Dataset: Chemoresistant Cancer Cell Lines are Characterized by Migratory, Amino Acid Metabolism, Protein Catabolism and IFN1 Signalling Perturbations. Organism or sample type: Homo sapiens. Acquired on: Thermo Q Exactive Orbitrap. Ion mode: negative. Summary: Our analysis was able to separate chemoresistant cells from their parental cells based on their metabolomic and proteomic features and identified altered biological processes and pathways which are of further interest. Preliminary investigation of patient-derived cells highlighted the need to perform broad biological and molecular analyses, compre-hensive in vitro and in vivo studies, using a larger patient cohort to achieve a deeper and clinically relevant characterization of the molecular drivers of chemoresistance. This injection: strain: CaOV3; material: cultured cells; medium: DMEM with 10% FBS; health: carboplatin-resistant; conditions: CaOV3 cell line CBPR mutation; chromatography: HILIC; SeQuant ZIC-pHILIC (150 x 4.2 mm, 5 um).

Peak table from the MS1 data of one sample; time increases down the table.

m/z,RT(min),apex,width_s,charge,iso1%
281.9735,14.67,6.1e5,10,-,-
497.9149,14.67,5.8e5,4,-,-
182.9310,14.67,5.7e5,15,-,-
405.9328,14.69,2.7e6,11,-,-
178.0064,14.69,2.0e6,14,-,-
500.8155,14.69,2.0e6,27,-,-
172.0224,14.69,1.8e6,13,-,-
566.7871,14.69,1.4e6,29,-,-
418.8563,14.69,1.2e6,16,-,-
387.9372,14.69,9.6e5,13,-,-
606.7800,14.69,8.8e5,33,-,-
339.9317,14.69,8.7e5,13,-,-
363.9109,14.69,7.8e5,12,-,-
212.0147,14.70,3.0e6,12,-,-
405.8439,14.70,1.4e6,16,-,-
1046.6046,14.70,7.2e5,15,-,-
467.9313,14.70,7.2e5,7,-,-
367.9896,14.70,6.7e5,10,-,-
239.9807,14.70,6.2e5,7,-,-
599.8659,14.70,6.1e5,9,-,-
445.8962,14.70,5.5e5,12,-,-
128.0325,14.72,3.6e6,10,-,-
197.9913,14.72,2.1e6,16,-,-
496.8007,14.72,1.8e6,37,-,-
353.8623,14.72,1.6e6,24,-,-
291.9556,14.72,1.5e6,14,-,-
332.8771,14.72,1.1e6,37,-,-
449.9117,14.72,9.2e5,9,-,-
259.0908,14.72,8.0e5,10,-,-
488.8040,14.72,6.9e5,28,-,-
484.7971,14.72,5.9e5,11,-,-
299.9685,14.73,4.2e6,13,-,-
339.9612,14.73,3.0e6,12,-,-
357.9269,14.73,1.4e6,11,-,-
147.9959,14.73,1.3e6,11,-,-
268.1036,14.73,1.1e6,12,-,-
386.4446,14.73,8.8e5,14,-,-
517.7845,14.73,7.7e5,24,-,-
467.8779,14.73,7.5e5,12,-,-
540.8273,14.73,7.1e5,21,-,-
397.9195,14.73,7.1e5,11,-,-
257.9470,14.73,6.2e5,11,-,-
144.9694,14.73,5.6e5,6,-,-
145.9988,14.75,3.6e6,12,-,-
456.0058,14.75,2.1e6,12,-,-
185.9913,14.75,2.0e6,11,-,-
477.9872,14.75,1.7e6,13,-,-
194.0044,14.75,1.7e6,14,-,-
176.8256,14.75,1.4e6,17,-,-
372.8579,14.75,1.2e6,25,-,-
434.0219,14.75,1.1e6,12,-,-
434.8247,14.75,9.8e5,39,-,-
583.9486,14.75,9.4e5,11,-,-
463.8917,14.75,9.2e5,13,-,-
816.7107,14.75,8.9e5,23,-,-
253.9142,14.75,8.5e5,6,-,-
435.8221,14.75,8.5e5,26,-,-
247.9009,14.75,8.3e5,38,-,-
344.4534,14.75,8.3e5,10,-,-
361.9139,14.75,8.1e5,14,-,-
375.4539,14.75,7.1e5,14,-,-
253.9601,14.75,7.0e5,7,-,-
481.4174,14.75,6.9e5,8,-,-
328.8590,14.75,6.6e5,19,-,-
341.9292,14.75,6.5e5,9,-,-
187.9881,14.75,6.4e5,12,-,-
372.0222,14.76,3.1e6,16,-,-
604.7803,14.76,2.1e6,25,-,-
251.9630,14.76,1.9e6,12,-,-
624.7457,14.76,1.5e6,10,-,-
366.0313,14.76,9.3e5,10,-,-
428.4358,14.76,8.0e5,11,-,-
535.9433,14.76,8.0e5,13,-,-
293.9529,14.76,6.6e5,6,-,-
464.8013,14.76,6.5e5,23,-,-
233.9680,14.76,5.8e5,10,-,-
513.9622,14.78,1.1e6,9,-,-
561.9676,14.78,1.1e6,14,-,-
414.8148,14.78,9.8e5,31,-,-
255.9498,14.78,9.7e5,13,-,-
539.9854,14.78,9.7e5,13,-,-
487.9375,14.78,8.7e5,14,-,-
378.8330,14.78,6.6e5,17,-,-
386.0165,14.79,4.5e6,14,1,14
414.8615,14.79,2.3e6,31,-,-
452.8097,14.79,2.1e6,26,-,-
558.7741,14.79,1.5e6,20,-,-
728.7130,14.79,1.3e6,22,-,-
680.7077,14.79,1.2e6,15,-,-
440.7990,14.79,1.1e6,23,-,-
429.9807,14.79,1.1e6,15,-,-
222.9155,14.79,9.9e5,48,-,-
412.0393,14.79,9.7e5,14,-,-
265.9212,14.79,9.2e5,36,-,-
358.8365,14.79,8.1e5,15,-,-
441.7973,14.79,7.1e5,27,-,-
182.0584,14.79,6.2e5,8,-,-
518.7815,14.81,3.1e6,33,-,-
494.8039,14.81,2.6e6,34,-,-
576.7397,14.81,2.4e6,23,-,-
556.7755,14.81,2.0e6,21,-,-
364.0348,14.81,1.9e6,9,-,-
443.9749,14.81,1.9e6,15,-,-
409.9957,14.81,1.1e6,8,-,-
664.7387,14.81,8.7e5,21,-,-
740.6643,14.81,8.7e5,28,-,-
571.9203,14.81,8.4e5,10,-,-
351.0429,14.81,7.4e5,11,-,-
448.9425,14.81,6.1e5,5,-,-
487.3047,14.82,2.8e6,37,1,32
388.8376,14.82,2.2e6,43,-,-
407.9987,14.82,2.0e6,13,-,-
244.0587,14.82,1.4e6,17,-,-
614.7352,14.82,1.3e6,16,-,-
503.9307,14.82,1.0e6,8,-,-
465.9567,14.82,9.8e5,16,-,-
431.8149,14.82,8.7e5,23,-,-
401.8376,14.82,7.8e5,17,-,-
402.8334,14.82,7.7e5,28,-,-
619.9252,14.82,7.3e5,10,-,-
622.7478,14.84,2.0e6,28,-,-
445.9720,14.84,1.3e6,14,-,-
662.7408,14.84,1.3e6,21,-,-
224.9156,14.84,1.2e6,57,-,-
616.7327,14.84,1.2e6,21,-,-
369.8883,14.84,1.0e6,33,-,-
730.7105,14.84,9.3e5,21,-,-
407.8116,14.84,9.2e5,7,-,-
329.8575,14.84,8.6e5,21,-,-
488.8391,14.84,7.0e5,13,-,-
435.7919,14.84,6.3e5,11,-,-
180.9517,14.84,6.3e5,7,-,-
282.8744,14.84,5.8e5,14,-,-
516.7840,14.85,4.6e6,28,-,-
390.8353,14.85,1.6e6,21,-,-
381.8411,14.85,1.4e6,21,-,-
436.7917,14.85,1.3e6,16,-,-
382.8397,14.85,1.2e6,23,-,-
512.7678,14.85,9.1e5,20,-,-
501.9324,14.85,7.4e5,12,-,-
513.7770,14.85,5.7e5,9,-,-
450.8127,14.87,2.8e6,31,-,-
508.7717,14.87,2.3e6,35,-,-
469.7787,14.87,1.1e6,19,-,-
493.7805,14.87,9.2e5,16,-,-
713.4714,14.87,7.3e5,17,-,-
215.0720,14.87,7.2e5,12,-,-
541.8230,14.87,6.6e5,14,-,-
628.6832,14.87,6.5e5,12,-,-
600.7694,14.87,6.3e5,5,-,-
459.7937,14.87,6.0e5,8,-,-
329.8956,14.88,2.2e6,39,-,-
117.9675,14.88,2.0e6,35,-,-
435.8589,14.88,1.2e6,26,-,-
417.7942,14.88,9.6e5,35,-,-
489.7720,14.88,7.8e5,14,-,-
442.7666,14.88,6.1e5,5,-,-
280.9782,14.88,6.1e5,16,-,-
226.9127,14.88,6.0e5,15,-,-
522.7581,14.88,5.5e5,12,-,-
470.7755,14.90,4.6e6,38,-,-
366.8083,14.90,2.5e6,35,-,-
566.7292,14.90,1.2e6,33,-,-
437.7909,14.90,1.1e6,16,-,-
692.6575,14.90,9.8e5,14,-,-
261.1371,14.90,7.0e5,29,-,-
384.8079,14.90,6.6e5,11,-,-
492.7835,14.90,6.5e5,6,-,-
331.8929,14.90,6.3e5,29,-,-
127.8971,14.91,2.8e6,16,-,-
114.9360,14.91,2.2e6,11,-,-
416.7947,14.91,1.6e6,5,-,-
348.8426,14.91,1.3e6,9,-,-
323.8813,14.91,1.1e6,39,-,-
116.9342,14.91,1.0e6,18,-,-
447.7714,14.91,7.9e5,11,-,-
363.8149,14.91,6.9e5,15,-,-
472.8213,14.91,6.7e5,11,-,-
444.7766,14.91,5.6e5,6,-,-
510.7679,14.93,2.3e6,38,1,23
223.9317,14.93,2.3e6,42,-,-
308.8501,14.93,1.7e6,39,-,-
445.7750,14.93,1.2e6,15,-,-
159.9570,14.93,1.1e6,33,-,-
489.3032,14.93,1.0e6,37,-,-
238.9032,14.93,7.9e5,21,-,-
494.7486,14.93,7.6e5,9,-,-
413.7875,14.93,7.1e5,13,-,-
339.8493,14.93,6.0e5,16,-,-
612.7175,14.93,5.5e5,15,-,-
574.7426,14.95,2.2e6,37,-,-
321.8828,14.95,1.2e6,24,-,-
682.7052,14.95,1.2e6,24,-,-
264.9082,14.95,9.2e5,42,-,-
387.8547,14.95,8.7e5,31,-,-
354.9291,14.95,8.6e5,15,-,-
564.7132,14.95,8.0e5,10,-,-
495.7496,14.95,7.0e5,5,-,-
624.6901,14.95,6.5e5,6,-,-
360.8355,14.95,5.9e5,11,-,-
157.9600,14.96,2.6e6,36,-,-
128.9722,14.96,1.8e6,28,-,-
215.0605,14.96,9.7e5,20,-,-
493.8165,14.96,7.9e5,16,-,-
535.8085,14.96,7.6e5,14,-,-
516.8542,14.96,6.8e5,8,-,-
506.7940,14.96,6.1e5,28,-,-
262.8416,14.96,5.8e5,6,-,-
292.9245,14.96,5.6e5,8,-,-
237.0144,14.98,2.7e6,19,-,-
263.9242,14.98,2.4e6,44,-,-
472.7727,14.98,1.5e6,37,-,-
236.9051,14.98,1.4e6,17,-,-
239.0115,14.98,9.7e5,26,-,-
256.8678,14.98,9.3e5,18,-,-
544.8775,14.98,8.3e5,9,-,-
208.9207,14.98,6.7e5,35,-,-
468.1286,14.98,6.2e5,6,-,-
448.9432,14.98,6.0e5,7,-,-
510.7077,14.98,5.7e5,9,-,-
460.7671,14.99,2.5e6,33,-,-
272.9916,14.99,9.1e5,16,-,-
524.7201,14.99,7.7e5,10,-,-
280.8956,14.99,7.2e5,16,-,-
342.9791,14.99,6.8e5,12,-,-
340.8509,14.99,6.0e5,13,-,-
460.8938,14.99,5.8e5,16,-,-
200.8793,14.99,5.6e5,21,-,-
102.9566,15.01,2.3e6,40,-,-
176.9932,15.01,1.9e6,19,-,-
118.9692,15.01,1.8e6,15,-,-
518.8506,15.01,1.2e6,11,-,-
231.9991,15.01,9.7e5,9,-,-
174.9307,15.01,7.5e5,14,-,-
119.9644,15.01,7.4e5,36,-,-
198.9097,15.01,7.3e5,11,-,-
542.8909,15.01,6.9e5,16,-,-
427.8474,15.01,5.7e5,10,-,-
220.9570,15.02,1.6e6,24,-,-
197.0220,15.02,1.4e6,23,-,-
367.1048,15.02,1.3e6,28,-,-
155.0114,15.02,1.0e6,23,-,-
198.9751,15.02,9.4e5,9,-,-
540.8231,15.02,6.7e5,15,-,-
494.6775,15.02,5.9e5,5,-,-
338.8536,15.02,5.5e5,5,-,-
236.0148,15.04,1.2e6,11,-,-
253.9812,15.04,8.8e5,12,-,-
316.9550,15.04,8.4e5,15,-,-
217.0079,15.04,6.6e5,10,-,-
364.9622,15.04,6.4e5,6,-,-
458.8965,15.04,6.2e5,8,-,-
196.0225,15.05,2.3e6,11,-,-
215.0108,15.05,1.7e6,17,-,-
196.9127,15.05,1.1e6,24,-,-
215.0665,15.05,8.9e5,9,-,-
225.9286,15.05,8.3e5,33,-,-
456.8375,15.05,7.9e5,12,-,-
600.8497,15.05,7.7e5,9,-,-
278.9157,15.05,7.0e5,14,-,-
199.0190,15.05,6.3e5,16,-,-
178.9903,15.05,5.8e5,16,-,-
226.9992,15.07,1.8e6,12,-,-
254.8712,15.07,1.2e6,16,-,-
504.8436,15.07,8.9e5,16,-,-
429.8495,15.07,8.1e5,10,-,-
544.8120,15.07,7.8e5,15,-,-
198.9102,15.07,7.7e5,5,-,-
366.9420,15.07,7.7e5,15,-,-
554.7595,15.07,7.2e5,37,-,-
600.7751,15.07,6.9e5,15,-,-
130.9692,15.07,6.4e5,16,-,-
198.9017,15.07,5.8e5,27,-,-
132.9253,15.07,5.6e5,8,-,-
325.1247,15.08,4.4e6,11,1,11
330.9658,15.08,3.4e6,14,-,-
207.0360,15.08,3.2e6,14,-,-
388.9243,15.08,2.4e6,13,-,-
378.9718,15.08,1.7e6,15,-,-
390.9221,15.08,1.5e6,15,-,-
446.8825,15.08,1.4e6,16,-,-
436.9299,15.08,1.3e6,16,-,-
130.0506,15.08,1.2e6,11,-,-
266.9919,15.08,1.1e6,13,-,-
494.8889,15.08,1.1e6,14,-,-
332.9637,15.08,1.1e6,14,-,-
418.9646,15.08,9.0e5,16,-,-
380.8897,15.08,8.1e5,13,-,-
283.8873,15.08,7.8e5,33,-,-
530.8671,15.08,7.5e5,11,-,-
472.9074,15.08,7.4e5,16,-,-
484.9364,15.08,7.2e5,13,-,-
552.8473,15.08,6.9e5,11,-,-
380.9123,15.08,6.7e5,8,-,-
318.9370,15.10,2.8e6,11,-,-
320.9341,15.10,2.6e6,14,-,-
340.9185,15.10,2.4e6,15,-,-
322.9534,15.10,2.2e6,13,-,-
370.9586,15.10,1.4e6,12,-,-
448.8795,15.10,1.4e6,15,-,-
398.8773,15.10,1.3e6,14,-,-
430.9144,15.10,9.1e5,12,-,-
402.8716,15.10,8.3e5,17,-,-
322.9329,15.10,7.4e5,14,-,-
434.8576,15.10,7.2e5,21,-,-
282.9606,15.11,3.7e6,14,-,-
264.9944,15.11,3.6e6,14,-,-
262.9758,15.11,2.8e6,11,-,-
342.9159,15.11,2.3e6,14,-,-
127.0510,15.11,1.9e6,13,-,-
376.8956,15.11,1.4e6,14,-,-
426.8985,15.11,1.1e6,15,-,-
428.9181,15.11,8.9e5,14,-,-
356.9903,15.11,8.4e5,15,-,-
552.7655,15.11,7.5e5,13,-,-
532.8618,15.11,7.1e5,10,-,-
382.9090,15.11,6.9e5,9,-,-
398.8408,15.11,5.8e5,12,-,-
273.0076,15.13,4.0e6,15,-,-
181.0382,15.13,2.2e6,13,-,-
284.9579,15.13,2.2e6,12,-,-
313.0002,15.13,1.8e6,14,-,-
229.0439,15.13,1.8e6,14,-,-
324.9504,15.13,1.6e6,12,-,-
424.9002,15.13,1.2e6,15,-,-
344.9133,15.13,7.0e5,12,-,-
496.8853,15.13,5.8e5,8,-,-
566.8509,15.13,5.5e5,5,-,-
426.7661,15.14,6.9e5,7,-,-
488.8740,15.14,6.2e5,12,-,-
199.9050,15.14,6.2e5,24,-,-
251.0258,15.16,9.1e5,16,-,-
183.0352,15.16,8.6e5,10,-,-
345.8974,15.17,8.6e5,11,-,-
398.7914,15.17,7.4e5,19,-,-
128.0351,15.19,3.1e6,12,-,-
343.8998,15.19,2.5e6,13,-,-
391.9056,15.19,1.4e6,11,-,-
261.9627,15.19,1.3e6,13,-,-
485.9203,15.19,1.2e6,11,-,-
399.8616,15.19,1.2e6,15,-,-
517.7812,15.19,9.0e5,14,2,45
459.8195,15.19,9.0e5,15,-,-
357.9742,15.19,7.3e5,8,-,-
527.7372,15.19,7.0e5,11,-,-
252.0099,15.19,6.4e5,7,-,-
273.9917,15.20,4.4e6,9,-,-
283.9447,15.20,4.1e6,12,-,-
208.0199,15.20,3.8e6,11,-,-
341.9030,15.20,2.9e6,12,-,-
227.9831,15.20,2.5e6,10,-,-
437.9137,15.20,1.7e6,10,-,-
401.8577,15.20,1.4e6,11,-,-
449.8642,15.20,1.4e6,11,-,-
263.9597,15.20,9.9e5,9,-,-
499.7564,15.20,9.8e5,29,-,-
543.8803,15.20,9.0e5,12,-,-
489.7714,15.20,7.8e5,13,-,-
613.7892,15.20,7.0e5,8,-,-
553.8323,15.20,6.7e5,13,-,-
601.8391,15.20,6.1e5,5,-,-
563.7870,15.20,5.5e5,7,-,-
331.9501,15.22,3.8e6,10,-,-
265.9786,15.22,3.2e6,10,-,-
323.9370,15.22,2.8e6,11,-,-
285.9417,15.22,2.7e6,11,-,-
313.9843,15.22,2.5e6,11,-,-
379.9555,15.22,2.1e6,11,-,-
325.9339,15.22,1.8e6,12,-,-
383.8923,15.22,1.7e6,10,-,-
286.0598,15.22,1.6e6,9,-,-
447.8670,15.22,1.6e6,10,-,-
381.8953,15.22,1.4e6,11,-,-
267.9754,15.22,1.3e6,9,-,-
429.9013,15.22,1.3e6,10,-,-
507.8235,15.22,1.3e6,10,-,-
419.9482,15.22,1.3e6,13,-,-
505.8264,15.22,1.2e6,12,-,-
413.7873,15.22,1.1e6,8,-,-
389.7845,15.22,1.0e6,11,-,-
441.8519,15.22,9.3e5,10,-,-
497.8704,15.22,9.2e5,7,-,-
474.7535,15.22,8.7e5,9,-,-
202.9338,15.22,8.7e5,45,-,-
555.8290,15.22,8.5e5,8,-,-
487.8603,15.22,8.4e5,10,-,-
431.8985,15.22,8.2e5,10,-,-
565.7850,15.22,8.2e5,14,-,-
403.8558,15.22,8.0e5,10,-,-
623.7427,15.22,7.9e5,10,-,-
662.7405,15.22,7.6e5,7,-,-
373.9398,15.22,7.5e5,6,-,-
604.7834,15.22,7.5e5,14,-,-
443.8493,15.22,7.1e5,12,-,-
476.7522,15.22,6.9e5,7,-,-
559.7702,15.22,6.6e5,7,-,-
535.8668,15.22,6.5e5,6,-,-
389.9082,15.23,2.3e6,10,-,-
371.9424,15.23,2.1e6,11,-,-
114.9541,15.23,1.5e6,43,-,-
